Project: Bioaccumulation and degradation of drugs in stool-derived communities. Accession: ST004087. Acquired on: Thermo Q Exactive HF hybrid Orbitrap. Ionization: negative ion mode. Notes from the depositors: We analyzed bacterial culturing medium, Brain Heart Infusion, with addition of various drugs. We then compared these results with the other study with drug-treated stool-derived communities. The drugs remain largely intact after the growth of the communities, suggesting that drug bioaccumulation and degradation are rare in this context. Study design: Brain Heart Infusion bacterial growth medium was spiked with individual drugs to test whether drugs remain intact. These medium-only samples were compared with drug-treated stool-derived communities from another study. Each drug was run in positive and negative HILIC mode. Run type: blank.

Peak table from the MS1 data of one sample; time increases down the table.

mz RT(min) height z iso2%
115.0756 0.60 8.3e4 - -
257.0668 0.60 6.1e4 - -
301.0019 0.60 4.5e4 - -
326.9787 0.60 4.5e4 - -
293.1023 0.60 4.1e4 - -
348.8953 0.60 3.9e4 - -
202.9645 0.60 2.2e5 - -
140.9853 0.60 1.8e5 - -
369.1214 0.60 1.4e5 - -
318.1242 0.60 1.4e5 - -
248.9623 0.60 1.1e5 - -
308.0989 0.60 7.4e4 - -
308.8639 0.60 5.1e4 - -
296.9988 0.60 3.2e4 - -
112.9637 0.61 1.5e5 - -
171.0267 0.61 6.3e4 - -
90.9875 0.61 5.7e4 - -
250.9594 0.61 4.6e4 - -
126.8802 0.62 8.5e4 - -
345.0280 0.62 5.9e4 - -
190.8816 0.62 5.6e4 - -
100.9526 0.62 4.6e4 - -
292.9523 0.62 4.4e4 - -
250.1564 0.62 4.1e4 - -
335.8622 0.62 2.9e4 - -
170.8703 0.63 1.3e5 - -
359.0963 0.63 1.2e5 - -
172.8674 0.63 8.2e4 - -
334.8636 0.63 6.9e4 - -
125.0236 0.63 5.6e4 - -
326.8301 0.63 5.4e4 - -
337.8612 0.63 5.1e4 - -
123.0080 0.63 5.0e4 - -
92.9191 0.63 4.5e4 - -
325.8622 0.63 4.3e4 - -
305.0053 0.63 4.2e4 - -
486.7663 0.63 3.9e4 - -
114.0552 0.63 3.2e4 - -
363.8761 0.63 3.1e4 - -
120.9899 0.63 3.0e4 - -
394.1733 0.63 7.3e4 - -
190.9770 0.63 6.7e4 - -
445.1707 0.63 5.5e4 - -
172.0974 0.63 4.4e4 - -
255.0066 0.63 3.2e4 - -
377.0239 0.63 2.9e4 - -
131.0342 0.64 1.3e5 - -
283.0015 0.64 4.5e4 - -
184.0069 0.64 4.1e4 - -
411.0465 0.64 3.4e4 - -
267.0262 0.64 3.0e4 - -
164.9964 0.64 3.0e4 - -
136.9090 0.65 1.7e5 - -
335.8912 0.65 5.4e4 - -
330.8072 0.65 4.1e4 - -
315.0083 0.65 4.1e4 - -
233.9359 0.65 3.1e4 - -
435.0280 0.65 2.9e4 - -
417.0191 0.65 2.7e4 - -
135.0444 0.65 2.5e4 - -
178.9038 0.65 2.5e4 - -
340.8358 0.65 1.5e5 - -
376.8126 0.65 7.8e4 - -
321.8722 0.65 4.8e4 - -
303.1450 0.65 3.9e4 - -
128.0709 0.65 3.6e4 - -
334.9981 0.65 3.5e4 - -
163.8968 0.65 2.8e4 - -
117.0742 0.65 2.5e4 - -
182.8961 0.66 1.0e5 - -
248.8871 0.66 6.4e4 - -
317.8304 0.66 6.2e4 - -
165.0221 0.66 5.0e4 - -
269.0223 0.66 4.0e4 - -
160.9349 0.66 3.7e4 - -
326.9035 0.66 3.2e4 - -
124.9542 0.66 3.2e4 - -
139.0018 0.66 2.7e4 - -
191.0556 0.67 7.3e4 - -
338.8594 0.67 6.5e4 - -
110.9750 0.67 4.1e4 - -
145.9302 0.67 3.6e4 - -
197.8894 0.67 1.7e5 - -
244.9753 0.67 1.5e5 - -
101.0599 0.67 6.5e4 - -
285.9087 0.67 6.2e4 - -
408.8234 0.67 3.8e4 - -
118.0403 0.67 3.6e4 - -
123.9012 0.67 3.5e4 - -
387.8426 0.67 3.5e4 - -
308.8640 0.67 3.4e4 - -
242.9896 0.67 3.4e4 - -
290.8538 0.67 3.2e4 - -
404.8465 0.67 3.1e4 - -
185.0026 0.67 3.0e4 - -
276.0176 0.68 4.5e4 - -
261.9657 0.68 3.8e4 - -
161.0025 0.68 3.8e4 - -
399.0274 0.68 3.5e4 - -
315.1088 0.68 2.8e4 - -
140.9853 0.68 1.7e5 - -
248.9218 0.68 1.6e5 - -
224.9086 0.68 1.5e5 - -
307.8561 0.68 6.7e4 - -
122.8933 0.68 5.6e4 - -
191.9280 0.68 5.3e4 - -
271.0823 0.68 3.6e4 - -
295.0206 0.68 3.4e4 - -
163.9282 0.69 1.2e5 - -
197.9628 0.69 7.6e4 - -
230.8819 0.69 4.6e4 - -
132.9228 0.69 4.6e4 - -
170.8836 0.69 4.5e4 - -
129.9751 0.69 3.5e4 - -
210.8671 0.69 3.3e4 - -
141.8673 0.69 1.5e5 - -
239.9031 0.69 6.9e4 - -
109.0099 0.69 6.6e4 - -
278.0680 0.69 5.4e4 - -
153.8993 0.69 4.9e4 - -
262.0022 0.69 4.0e4 - -
261.0779 0.69 3.9e4 - -
183.0070 0.69 3.8e4 - -
379.0400 0.69 3.6e4 - -
403.8315 0.69 3.6e4 - -
206.9883 0.69 3.2e4 - -
294.8306 0.69 3.1e4 - -
377.0239 0.69 3.1e4 - -
79.9563 0.69 3.0e4 - -
227.0559 0.69 3.0e4 - -
168.8864 0.70 1.4e5 - -
302.9811 0.70 9.7e4 - -
267.8745 0.70 6.8e4 - -
199.8864 0.70 6.2e4 - -
138.9061 0.70 6.0e4 - -
297.1530 0.70 5.8e4 - -
155.0119 0.70 5.8e4 - -
155.8735 0.70 4.2e4 - -
93.0070 0.70 3.9e4 - -
293.0249 0.70 3.4e4 - -
383.0344 0.70 3.2e4 - -
197.0025 0.70 3.0e4 - -
125.0600 0.70 2.8e4 - -
168.9915 0.70 2.7e4 - -
299.9191 0.71 2.1e5 - -
111.0080 0.71 1.7e5 - -
191.8546 0.71 1.6e5 - -
185.8652 0.71 1.1e5 - -
292.8965 0.71 1.0e5 - -
143.8644 0.71 9.6e4 - -
149.0023 0.71 9.3e4 - -
212.8847 0.71 8.5e4 - -
275.9061 0.71 7.0e4 - -
219.8452 0.71 6.0e4 - -
385.0308 0.71 5.6e4 - -
190.9781 0.71 5.5e4 - -
244.9855 0.71 4.8e4 - -
225.0379 0.71 4.5e4 - -
388.8414 0.71 4.3e4 - -
121.0400 0.71 4.1e4 - -
211.0611 0.71 3.8e4 - -
336.9932 0.71 3.7e4 - -
205.9229 0.71 3.6e4 - -
433.0483 0.71 3.0e4 - -
449.0438 0.71 3.0e4 - -
265.8773 0.72 1.8e5 - -
353.8490 0.72 4.3e4 - -
189.0401 0.72 1.6e5 - -
238.8582 0.72 1.1e5 - -
339.0210 0.72 1.0e5 - -
85.0286 0.72 8.0e4 - -
240.8552 0.72 5.6e4 - -
194.9050 0.72 5.1e4 - -
138.9868 0.72 4.7e4 - -
233.0242 0.72 4.0e4 - -
188.9487 0.73 1.5e5 - -
190.8816 0.73 4.9e4 - -
311.0148 0.73 4.5e4 - -
261.0176 0.73 3.7e4 - -
226.9783 0.74 7.4e4 - -
204.9926 0.74 6.4e4 - -
97.0286 0.74 6.2e4 - -
140.9852 0.74 2.1e5 - -
396.9999 0.74 1.5e5 - -
319.2313 0.74 7.4e4 - -
180.9725 0.74 7.0e4 - -
135.0056 0.74 5.0e4 - -
345.0175 0.74 4.0e4 - -
429.0366 0.74 3.6e4 - -
295.0415 0.74 3.3e4 - -
335.9742 0.75 2.1e5 - -
305.2157 0.75 1.3e5 - -
405.9321 0.75 7.3e4 - -
386.9713 0.75 5.6e4 - -
229.0096 0.75 5.5e4 - -
403.0215 0.75 5.1e4 - -
192.0661 0.75 4.0e4 - -
350.9942 0.75 3.8e4 - -
185.0022 0.75 3.7e4 - -
291.2001 0.75 2.2e5 1 -
159.0292 0.75 1.8e5 - -
377.1800 0.75 1.2e5 - -
276.9921 0.75 6.4e4 - -
419.0328 0.75 5.3e4 - -
303.0077 0.75 4.9e4 - -
375.0279 0.75 4.0e4 - -
535.0840 0.76 7.3e4 - -
281.0254 0.76 6.7e4 - -
199.0020 0.76 4.9e4 - -
248.9989 0.76 4.1e4 - -
135.0443 0.76 3.7e4 - -
230.9597 0.77 1.8e5 - -
279.0846 0.77 9.0e4 - -
129.0298 0.77 8.5e4 - -
142.9954 0.77 8.3e4 - -
221.0043 0.77 7.4e4 - -
267.0440 0.77 7.2e4 - -
359.0165 0.77 6.9e4 - -
254.9897 0.77 6.9e4 - -
222.9995 0.77 6.6e4 - -
157.0111 0.77 6.1e4 - -
122.0240 0.77 5.4e4 - -
180.0661 0.77 5.3e4 - -
419.0163 0.77 4.3e4 - -
223.0196 0.78 2.1e5 - -
165.0187 0.78 2.0e5 - -
369.0446 0.78 1.9e5 - -
159.0069 0.78 1.8e5 - -
403.9351 0.78 1.5e5 - -
96.9592 0.78 1.4e5 - -
337.1067 0.78 1.3e5 - -
339.0085 0.78 1.1e5 - -
474.9432 0.78 1.0e5 - -
312.9493 0.78 7.8e4 - -
173.0225 0.78 7.4e4 - -
347.0337 0.78 7.1e4 - -
319.9870 0.78 6.2e4 - -
487.9513 0.78 6.2e4 - -
343.0212 0.78 5.8e4 - -
445.0315 0.78 5.4e4 - -
479.0342 0.78 5.0e4 - -
327.0173 0.78 1.1e5 - -
261.0981 0.78 9.6e4 - -
319.0571 0.78 8.2e4 - -
465.1015 0.78 8.1e4 - -
492.0366 0.78 7.3e4 - -
231.0509 0.78 7.1e4 - -
253.0305 0.78 6.1e4 - -
373.0110 0.78 5.7e4 - -
433.0318 0.78 5.2e4 - -
114.0188 0.79 9.9e4 - -
170.9869 0.79 7.3e4 - -
281.0124 0.79 6.6e4 - -
317.1238 0.79 6.2e4 - -
399.0100 0.79 6.1e4 - -
82.0699 0.79 5.8e4 - -
237.0355 0.79 5.8e4 - -
495.0287 0.79 5.1e4 - -
397.0134 0.79 4.9e4 - -
113.9254 0.79 4.4e4 - -
319.0209 0.79 4.2e4 - -
121.0099 0.79 4.1e4 - -
191.0133 0.80 1.6e5 - -
371.0163 0.80 1.5e5 - -
215.0559 0.80 1.4e5 - -
100.0031 0.80 1.3e5 - -
405.1279 0.80 1.2e5 - -
331.0222 0.80 1.2e5 - -
301.9816 0.80 1.2e5 - -
224.9988 0.80 1.0e5 - -
245.0664 0.80 9.3e4 - -
112.9893 0.80 9.3e4 - -
249.0190 0.80 9.2e4 - -
253.0106 0.80 8.8e4 - -
317.0064 0.80 8.8e4 - -
138.0855 0.80 8.2e4 - -
387.0264 0.80 7.9e4 - -
235.0035 0.80 7.8e4 - -
395.0346 0.80 7.8e4 - -
431.0159 0.80 7.6e4 - -
136.0698 0.80 7.5e4 - -
313.0117 0.80 7.2e4 - -
322.0809 0.80 7.2e4 - -
351.0451 0.80 7.1e4 - -
178.0507 0.80 6.6e4 - -
379.0224 0.80 6.1e4 - -
263.0145 0.80 6.0e4 - -
118.0402 0.80 5.1e4 - -
274.9763 0.80 5.0e4 - -
335.0146 0.80 4.8e4 - -
164.0348 0.80 4.6e4 - -
246.0779 0.80 1.9e5 - -
484.0869 0.80 1.8e5 - -
72.9922 0.80 1.1e5 - -
284.0102 0.80 1.0e5 - -
413.0252 0.80 8.9e4 - -
267.0099 0.80 8.8e4 - -
91.7943 0.80 7.5e4 - -
281.0592 0.80 6.7e4 - -
525.0558 0.80 6.3e4 - -
189.0173 0.80 5.8e4 - -
265.0305 0.80 5.5e4 - -
109.0286 0.80 5.5e4 - -
98.9549 0.80 5.3e4 - -
268.0600 0.81 1.9e5 - -
173.0026 0.81 1.0e5 - -
450.0945 0.81 9.4e4 - -
308.9985 0.81 8.5e4 - -
91.7927 0.81 8.0e4 - -
213.0153 0.81 7.2e4 - -
351.0282 0.81 7.1e4 - -
328.0059 0.81 5.8e4 - -
328.0156 0.81 5.7e4 - -
466.0901 0.81 5.6e4 - -
247.0197 0.81 5.3e4 - -
96.0082 0.81 5.2e4 - -
207.0693 0.81 4.4e4 - -
272.9786 0.82 1.4e5 - -
421.0912 0.82 1.2e5 - -
397.0302 0.82 8.8e4 - -
221.0239 0.82 8.6e4 - -
302.5614 0.82 8.5e4 - -
265.1480 0.82 7.9e4 - -
383.0150 0.82 7.7e4 - -
337.9712 0.82 7.5e4 - -
83.0493 0.82 6.2e4 - -
217.0523 0.82 1.5e5 - -
351.1234 0.82 1.2e5 - -
207.0083 0.82 1.0e5 - -
312.0104 0.82 9.3e4 - -
344.9272 0.82 9.2e4 - -
243.0380 0.82 8.0e4 - -
381.0191 0.82 7.9e4 - -
104.0246 0.82 7.7e4 - -
567.1498 0.82 7.4e4 - -
313.0317 0.82 7.3e4 - -
164.9999 0.82 6.9e4 - -
284.9996 0.82 6.2e4 - -
337.0126 0.82 5.9e4 - -
165.0710 0.82 5.8e4 - -
173.1175 0.82 4.7e4 - -
346.0029 0.83 1.6e5 - -
325.0732 0.83 1.1e5 - -
205.0289 0.83 1.1e5 - -
279.0701 0.83 1.0e5 - -
285.0077 0.83 9.1e4 - -
141.0161 0.83 8.8e4 - -
227.9730 0.83 7.8e4 - -
215.0923 0.83 5.8e4 - -
233.0043 0.83 5.3e4 - -
171.0465 0.84 1.6e5 - -
320.9809 0.84 8.7e4 - -
153.0150 0.84 7.4e4 - -
187.0182 0.84 6.9e4 - -
209.0783 0.84 6.3e4 - -
373.0108 0.84 6.1e4 - -
269.0223 0.84 5.5e4 - -
303.0077 0.84 5.0e4 - -
155.0119 0.84 3.2e4 - -
241.0408 0.85 2.0e5 - -
271.0964 0.85 1.6e5 - -
189.0572 0.85 1.5e5 - -
289.1068 0.85 9.3e4 - -
524.9254 0.85 9.0e4 - -
252.0732 0.85 8.8e4 - -
147.9383 0.85 6.4e4 - -
270.0998 0.85 6.0e4 - -
166.8327 0.85 5.0e4 - -
331.0126 0.85 4.0e4 - -
244.9753 0.85 1.8e5 - -
134.0134 0.85 1.1e5 - -
117.9278 0.85 8.2e4 - -
132.0145 0.85 7.5e4 - -
307.0198 0.85 5.3e4 - -
263.8526 0.85 5.0e4 - -
144.0448 0.85 3.9e4 - -
124.9542 0.85 3.1e4 - -
61.0093 0.86 1.1e5 - -
112.9799 0.86 7.0e4 - -
233.0644 0.86 4.1e4 - -
179.0143 0.87 1.6e5 - -
183.1300 0.87 1.5e5 - -
85.0286 0.87 5.0e4 - -
164.0160 0.87 4.3e4 - -
216.0557 0.87 4.2e4 - -
427.0409 0.87 3.0e4 - -
73.0286 0.87 2.0e5 - -
178.0178 0.87 1.3e5 - -
107.0120 0.87 1.0e5 - -
88.0079 0.87 9.6e4 - -
132.0149 0.87 9.0e4 - -
151.0190 0.87 7.7e4 - -
203.0209 0.87 7.2e4 - -
252.9805 0.87 6.7e4 - -
234.9465 0.87 6.4e4 - -
148.9182 0.87 4.8e4 - -
161.0257 0.87 4.3e4 - -
127.0141 0.87 3.6e4 - -
361.0121 0.87 3.6e4 - -
192.9926 0.87 3.0e4 - -
